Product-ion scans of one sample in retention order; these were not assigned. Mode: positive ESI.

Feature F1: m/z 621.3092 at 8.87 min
strong (>30%): 177.116 193.042 215.145 223.049 271.202 279.114 335.176 336.191 349.701 393.963 415.978 453.123 453.173 509.187 509.255 540.009 565.251 566.238

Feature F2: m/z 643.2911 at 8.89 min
strong (>30%): 643.298
medium (5-30%): 121.022 123.048 184.071 253.166 262.138 263.132 293.109 296.142 299.154 335.183 335.230 337.199 401.770 477.318 567.252 623.325 641.458

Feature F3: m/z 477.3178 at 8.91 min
strong (>30%): 125.059 153.054 171.064 305.169 365.191 418.300 477.318
medium (5-30%): 107.051 135.046 152.896 154.055 155.068 299.050 305.085 366.197 404.216 411.325 417.288

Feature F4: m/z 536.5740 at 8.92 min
strong (>30%): 536.574
medium (5-30%): 163.134 177.089 188.100 190.123 206.120 245.221 254.132 264.263 269.200 299.256 363.332 364.401 368.358 423.500 445.361 484.322 492.563

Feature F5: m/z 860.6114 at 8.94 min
strong (>30%): 184.072 518.494 519.495
medium (5-30%): 262.250 264.263 280.258 441.264 486.744 500.478 501.487 520.502 603.536 675.528 797.524 800.534 842.595 843.599 858.599

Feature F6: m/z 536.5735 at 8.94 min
strong (>30%): 536.575
medium (5-30%): 98.060 111.080 133.083 165.092 181.087 181.119 184.071 190.123 191.113 218.119 223.084 236.134 264.267 267.270 285.292 398.113 425.839

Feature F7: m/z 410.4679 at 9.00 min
strong (>30%): 264.261 410.469
medium (5-30%): 102.054 107.086 140.996 165.056 171.003 184.075 186.216 189.014 196.083 242.279 249.140 261.122 301.145 339.232 367.279 392.360

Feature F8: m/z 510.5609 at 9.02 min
strong (>30%): 510.558
medium (5-30%): 105.066 109.103 114.979 116.019 125.058 126.125 149.023 153.162 184.082 254.279 255.232 282.317 297.108 406.365 492.551 493.555 497.818

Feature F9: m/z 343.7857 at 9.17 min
strong (>30%): 184.072 264.266
medium (5-30%): 82.058 107.084 109.068 124.998 166.110 185.073 195.108 205.194 240.226 241.111 243.237 265.272 277.154 293.137 326.312 341.233

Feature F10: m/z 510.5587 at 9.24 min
strong (>30%): 510.559
medium (5-30%): 95.025 126.070 132.101 164.077 165.087 213.227 239.146 240.260 254.283 258.272 287.311 312.301 427.313 452.470 463.282 490.153 508.577

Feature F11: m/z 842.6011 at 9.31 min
strong (>30%): 184.072
medium (5-30%): 133.083 137.131 148.051 178.029 184.104 185.077 335.176 401.416 578.526 635.538 655.563 659.549 780.612 781.572 782.571 786.604 809.605

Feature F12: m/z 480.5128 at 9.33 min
strong (>30%): 480.514
medium (5-30%): 254.281 258.282 283.270 464.521
weak (<5%): 109.103 122.062 123.042 166.126 196.128 212.229 230.264 233.232 245.178 298.308 312.329 336.349 349.162

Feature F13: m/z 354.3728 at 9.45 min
strong (>30%): 184.072 264.266 284.293 354.371
medium (5-30%): 98.987 124.999 126.002 135.117 158.148 166.061 185.076 257.872 265.271 266.267 285.300
weak (<5%): 157.065 172.169 215.149

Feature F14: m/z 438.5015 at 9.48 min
strong (>30%): 438.504
medium (5-30%): 118.088 121.100 123.116 131.022 155.009 167.131 211.243 240.266 272.308 279.226 297.276 308.215 317.093 322.681 344.335 436.334 436.500

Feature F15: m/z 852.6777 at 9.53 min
strong (>30%): 184.072
medium (5-30%): 177.136 185.077 229.170 274.118 357.182 371.136 371.263 549.357 671.623 703.599 723.499 736.571 784.584 792.600 794.610 797.664 850.734

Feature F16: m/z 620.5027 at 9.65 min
strong (>30%): 46.064 99.084 104.109 181.079 184.071 199.171 205.103 236.235 242.282 243.128 251.130 257.039 282.317 322.246 477.974 507.295 520.589 540.009

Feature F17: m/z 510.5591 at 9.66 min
strong (>30%): 510.561
medium (5-30%): 76.101 118.090 177.108 254.284 256.301 263.249 279.256 282.311 286.309 408.371 408.986 411.378 458.809 492.546 508.497 508.541 508.577

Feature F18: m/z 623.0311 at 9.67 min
strong (>30%): 138.054 142.031 143.085 177.097 182.048 185.151 217.104 235.061 254.282 353.013 464.327 475.990 477.991 481.417 540.001 541.018 558.019 623.026

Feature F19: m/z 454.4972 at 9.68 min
strong (>30%): 454.497
medium (5-30%): 126.061 135.115 149.093 177.163 198.220 202.211 226.251 231.248 240.269 254.281 258.275 282.313 291.214 320.141 404.745 413.400 436.485

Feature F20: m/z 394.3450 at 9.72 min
strong (>30%): 394.342
medium (5-30%): 123.117 125.001 134.098 135.081 137.131 151.151 183.233 184.069 214.119 224.089 240.079 264.267 307.187 313.155 324.269 376.341 380.226

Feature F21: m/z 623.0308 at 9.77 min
strong (>30%): 95.087 104.106 153.090 166.038 209.113 236.241 237.158 239.128 254.283 265.253 287.942 332.738 366.251 415.956 527.501 540.004 558.011 618.520

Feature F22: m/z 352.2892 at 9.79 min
strong (>30%): 184.072 264.267
medium (5-30%): 185.074 256.262 265.270 266.270
weak (<5%): 166.059 224.173

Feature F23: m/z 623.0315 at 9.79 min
strong (>30%): 217.081 236.240 623.029
medium (5-30%): 109.105 122.032 177.131 209.108 282.311 297.173 448.471 545.461 591.267 618.639 620.370 621.012 621.143 621.418 621.510

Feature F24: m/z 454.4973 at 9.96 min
strong (>30%): 187.035 452.517 454.496
medium (5-30%): 128.136 188.038 198.220 226.250 230.248 254.280 282.307 286.312 436.487
weak (<5%): 95.093 183.064 212.231 227.253 255.292 310.358

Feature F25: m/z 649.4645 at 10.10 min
strong (>30%): 262.250 264.265 647.452 649.464
medium (5-30%): 105.068 111.007 213.071 237.165 237.244 262.183 263.245 282.277 283.283 320.187 535.314 554.463 589.441 632.890

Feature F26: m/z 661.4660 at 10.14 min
strong (>30%): 661.466
medium (5-30%): 115.077 133.060 184.074 189.086 198.076 226.075 245.088 247.208 351.205 415.363 467.296 522.605 532.563 550.352 551.344 601.440 658.499

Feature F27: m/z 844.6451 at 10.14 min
strong (>30%): 184.072
medium (5-30%): 105.068 177.118 185.077 186.079 269.106 290.749 318.163 333.109 351.134 351.164 429.160 481.226 725.555 782.562 784.606 786.611 842.583

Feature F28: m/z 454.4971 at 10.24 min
strong (>30%): 454.496
medium (5-30%): 95.089 118.053 144.138 151.146 162.059 196.209 198.216 202.217 226.251 243.212 250.218 254.283 255.284 258.278 350.382 436.480 452.517

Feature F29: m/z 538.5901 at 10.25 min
strong (>30%): 254.283 262.251 536.574
medium (5-30%): 167.052 227.240 239.202 240.273 264.263 268.293 280.258 282.316 283.261 283.314 364.295 387.336 492.555 497.233 536.750

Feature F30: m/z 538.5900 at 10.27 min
strong (>30%): 262.249 282.314 536.576 538.589
medium (5-30%): 135.113 156.175 250.054 254.283 255.283 256.264 263.257 264.270 267.261 280.263 283.260 283.318 482.526 492.547

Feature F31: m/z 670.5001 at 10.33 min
strong (>30%): 670.499
medium (5-30%): 105.074 133.087 137.133 148.955 151.085 206.140 239.091 248.165 257.243 264.293 350.214 359.334 540.518 558.372 601.626 630.372 668.400

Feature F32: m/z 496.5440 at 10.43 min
strong (>30%): 494.558 496.546
medium (5-30%): 145.025 181.090 185.217 207.101 213.239 228.218 254.279 260.166 268.299 272.299 282.320 310.177 312.333 407.325 478.529 479.532

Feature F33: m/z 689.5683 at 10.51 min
strong (>30%): 184.071 689.568
medium (5-30%): 109.849 184.022 186.064 195.177 205.077 237.112 254.144 274.263 282.317 283.116 293.129 431.311 492.047 579.565 601.522 687.497

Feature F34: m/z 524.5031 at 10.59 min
strong (>30%): 250.249
medium (5-30%): 109.105 123.042 123.121 149.137 154.159 157.115 163.142 198.978 224.241 251.253 264.271 265.270 266.290 268.270 269.273 520.671 522.561

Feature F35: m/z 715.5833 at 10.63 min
strong (>30%): 184.071
medium (5-30%): 95.085 104.108 128.070 185.073 280.259 294.287 337.273 338.272 339.286 369.346 378.277 380.220 461.349 575.502 575.589 577.500 715.586

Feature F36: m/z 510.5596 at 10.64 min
strong (>30%): 510.557
medium (5-30%): 193.804 209.075 237.097 254.280 255.291 258.284 258.309 282.316 286.298 287.172 296.347 323.399 445.448 469.399 475.325 492.584 493.552

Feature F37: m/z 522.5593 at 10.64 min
strong (>30%): 522.562
medium (5-30%): 95.089 116.113 196.139 198.221 238.251 239.256 250.252 251.242 264.267 267.249 268.262 282.306 309.133 312.325 351.174 401.212 435.374

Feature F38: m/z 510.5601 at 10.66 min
strong (>30%): 510.559
medium (5-30%): 254.281 258.279 282.315 492.541 493.559 508.537
weak (<5%): 95.087 169.175 211.078 259.279 269.239 272.294 283.312 284.321 286.308 287.175 469.368

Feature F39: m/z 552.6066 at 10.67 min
strong (>30%): 254.285 282.312
medium (5-30%): 121.107 122.894 226.254 255.279 268.297 283.318 286.224 299.315 323.074 362.355 464.513 465.518 485.402 492.551 550.627 552.608

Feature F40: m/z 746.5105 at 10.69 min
strong (>30%): 184.072
medium (5-30%): 164.008 185.074 603.532 605.546 606.549 703.466 746.504
weak (<5%): 145.996 361.266 390.275 707.496

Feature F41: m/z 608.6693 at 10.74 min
strong (>30%): 282.313
medium (5-30%): 224.971 243.057 254.281 268.300 269.298 283.263 283.315 296.324 311.289 340.351 454.496 492.553 520.581 521.578 538.591 604.536 608.667

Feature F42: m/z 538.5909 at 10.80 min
strong (>30%): 240.266 254.281 282.311 283.313 482.527 492.549 536.609 538.584
medium (5-30%): 167.988 171.005 175.013 181.084 205.196 233.991 250.251 251.121 255.282 268.297

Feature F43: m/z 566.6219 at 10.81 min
strong (>30%): 282.313 311.292
medium (5-30%): 107.012 108.988 122.081 124.084 194.120 222.835 254.293 268.297 283.314 285.078 333.206 338.367 388.342 510.562 512.654 564.503

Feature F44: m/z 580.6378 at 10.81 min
strong (>30%): 254.282 282.311
medium (5-30%): 79.038 145.108 156.177 240.266 255.286 258.286 260.101 270.332 283.317 298.331 305.220 333.314 492.549 493.558 510.558 580.645

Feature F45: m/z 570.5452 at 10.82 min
strong (>30%): 311.292
medium (5-30%): 122.082 283.262 283.314 312.296 388.343 570.544
weak (<5%): 284.311

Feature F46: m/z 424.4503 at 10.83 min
strong (>30%): 424.449
medium (5-30%): 54.930 109.099 121.100 153.129 180.114 200.204 228.229 229.234 237.131 238.126 242.239 245.103 291.152 294.165 309.161 319.181 331.264

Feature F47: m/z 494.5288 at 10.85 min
strong (>30%): 494.529
medium (5-30%): 242.241 254.279 258.277 271.282 282.313 357.908 420.295 436.477 449.313 478.540 492.554
weak (<5%): 114.140 242.272 244.261 314.123 467.416 479.531

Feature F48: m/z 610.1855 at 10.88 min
strong (>30%): 282.312 355.066
medium (5-30%): 239.089 268.297 281.048 283.046 283.316 299.059 356.068 357.067 418.990 483.526 520.581 521.579 521.650 532.943 554.597 608.674

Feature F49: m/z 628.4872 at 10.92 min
strong (>30%): 560.501 561.504
medium (5-30%): 110.075 123.039 127.147 155.143 167.096 213.883 284.298 330.198 427.493 438.054 522.579 559.270 560.603 562.505 565.289 625.382

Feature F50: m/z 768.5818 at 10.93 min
strong (>30%): 184.072
medium (5-30%): 164.008 179.214 185.076 281.179 389.308 560.501 561.509 627.525 707.498 708.514 765.548 766.584
weak (<5%): 108.085 163.873 167.978 184.113 562.539

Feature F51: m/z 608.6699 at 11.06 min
strong (>30%): 282.314
medium (5-30%): 133.087 222.114 239.145 241.741 268.296 270.314 283.316 284.320 324.361 340.357 482.531 492.551 494.534 520.581 538.579 606.340 608.672

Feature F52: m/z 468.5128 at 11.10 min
strong (>30%): 466.531 468.512
medium (5-30%): 109.101 151.112 236.910 240.263 244.260 268.300 287.179 292.276 297.128 311.146 319.152 321.176 333.174 395.191 400.186 450.983

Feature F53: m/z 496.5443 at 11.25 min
strong (>30%): 494.531 494.567 496.545
medium (5-30%): 109.105 130.099 184.970 221.151 223.097 240.131 242.246 249.106 253.983 254.279 255.287 270.281 270.312 279.955 325.226

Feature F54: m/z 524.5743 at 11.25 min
strong (>30%): 522.595 524.577
medium (5-30%): 102.092 163.078 202.117 219.021 240.271 254.280 255.293 268.299 279.164 282.320 284.292 346.794 479.283 481.242 506.603 507.523

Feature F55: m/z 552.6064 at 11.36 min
strong (>30%): 254.283 282.312
medium (5-30%): 109.024 226.250 240.268 255.285 259.288 264.264 264.304 268.299 282.353 283.318 296.331 464.517 482.533 492.544 496.548 552.612

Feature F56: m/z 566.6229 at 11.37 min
strong (>30%): 254.282 282.313 311.294
medium (5-30%): 219.065 240.266 242.246 268.295 283.259 283.320 389.212 478.527 492.545 493.552 496.544 510.557 511.562 521.581 563.520

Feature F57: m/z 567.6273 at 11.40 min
strong (>30%): 282.313 311.292 510.559
medium (5-30%): 229.085 242.249 254.280 283.261 283.321 285.253 296.320 309.321 312.298 337.154 492.543 512.562 520.578 564.953 565.562

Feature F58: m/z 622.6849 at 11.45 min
strong (>30%): 254.285 255.282 282.316 311.356 534.550
medium (5-30%): 115.094 122.071 129.069 172.081 186.121 240.270 256.266 292.236 311.185 385.430 455.992 494.569 520.587

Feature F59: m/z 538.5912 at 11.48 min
strong (>30%): 254.283 256.261 282.315 284.293 492.550 522.524 538.593
medium (5-30%): 240.262 255.287 268.298 283.317 302.298 482.527 493.549 523.523 535.334 536.574 536.608

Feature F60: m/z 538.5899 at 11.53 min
strong (>30%): 254.283 282.315 492.552 538.592
medium (5-30%): 181.082 212.235 226.254 255.284 256.261 268.299 270.314 283.316 302.301 482.525 483.536 493.550 494.577 520.569

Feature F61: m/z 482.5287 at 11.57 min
strong (>30%): 482.529
medium (5-30%): 124.086 211.092 226.258 227.257 237.100 254.285 256.260 258.276 286.310 347.934 378.403 462.516 464.518 465.519 478.477 480.508 480.548

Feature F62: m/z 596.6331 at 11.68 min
strong (>30%): 254.282 282.314 311.296 492.548 538.589
medium (5-30%): 257.075 268.300 269.308 283.314 296.326 395.287 451.283 493.542 494.558 511.561 539.591 578.617 596.635

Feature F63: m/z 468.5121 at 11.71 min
strong (>30%): 468.517
medium (5-30%): 109.111 113.100 123.039 171.133 181.087 195.098 226.963 235.133 244.258 246.040 255.295 258.270 268.298 309.290 450.500 451.505 466.533

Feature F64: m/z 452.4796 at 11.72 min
strong (>30%): 452.481
medium (5-30%): 123.039 123.081 124.089 125.020 126.098 126.121 179.129 181.014 187.029 200.198 229.245 230.137 256.260 267.110 289.137 355.163 387.308

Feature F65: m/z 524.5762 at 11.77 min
strong (>30%): 254.282 522.593 524.576
medium (5-30%): 115.015 130.096 161.139 168.055 178.130 268.298 282.306 284.328 295.158 304.228 380.419 430.292 465.509 492.552 522.545

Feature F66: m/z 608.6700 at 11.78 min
strong (>30%): 282.312 283.318
medium (5-30%): 133.090 240.263 254.287 258.929 268.303 270.307 296.331 454.504 482.536 483.537 492.545 493.563 520.584 521.585 522.568 608.663

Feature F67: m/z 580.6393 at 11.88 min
strong (>30%): 254.283 282.313 492.544 493.550
medium (5-30%): 141.071 165.048 239.167 253.770 255.283 268.300 283.315 296.329 301.133 315.179 494.560 510.562 512.866 580.636

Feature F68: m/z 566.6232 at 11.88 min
strong (>30%): 268.297 282.313 311.294 511.558 520.576 521.585
medium (5-30%): 133.087 167.036 197.885 254.283 264.269 271.128 283.315 409.215 478.534 510.558 564.629 566.625

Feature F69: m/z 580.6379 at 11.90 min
strong (>30%): 254.282 282.312 492.549
medium (5-30%): 137.088 190.092 240.261 255.285 268.294 269.298 283.317 295.113 395.214 408.451 491.341 493.561 497.546 510.561 522.565

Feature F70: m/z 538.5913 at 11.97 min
strong (>30%): 254.281 282.315 482.524 492.544 538.592
medium (5-30%): 223.093 240.265 255.282 268.301 269.306 283.319 359.255 380.422 483.519 493.554 494.556 536.332 536.608

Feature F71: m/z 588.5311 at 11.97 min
strong (>30%): 588.531
medium (5-30%): 104.106 107.086 150.114 156.926 163.098 177.107 193.210 300.295 310.084 324.146 331.166 337.184 435.273 489.518 529.383 580.469 586.485

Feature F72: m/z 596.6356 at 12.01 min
strong (>30%): 181.084 254.281 268.296 282.312 311.292 492.548 493.555 538.588
medium (5-30%): 124.088 139.111 283.314 292.119 296.344 311.352 494.565 495.562 539.599 596.627

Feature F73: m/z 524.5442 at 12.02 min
strong (>30%): 268.297
medium (5-30%): 98.868 173.013 221.106 226.248 236.103 240.266 254.286 256.263 266.289 269.299 282.311 286.311 286.353 464.524 506.524 506.578 522.597

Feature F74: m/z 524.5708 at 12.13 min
strong (>30%): 268.297 524.575
medium (5-30%): 111.123 135.113 223.101 238.256 254.282 255.288 256.264 257.263 269.304 281.103 282.312 286.310 323.182 492.566 506.531 522.602

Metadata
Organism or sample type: Homo sapiens
MS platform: maXis
Study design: Sputum samples from a single cystic fibrosis patient were collected under a rapid response clinic during acute exacerbation events. The metabolomes of sputum at different collection times are profiled to track changes in the lung microbial and host metabolites.
Preparation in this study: Sputum metabolites extracted with ethyl acetate and methanol; LC-MS/MS on a maXis qTOF; molecular networking in GNPS.
Clinical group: cystic fibrosis
Material: sputum
Study: Rapid Response CF94
Accession: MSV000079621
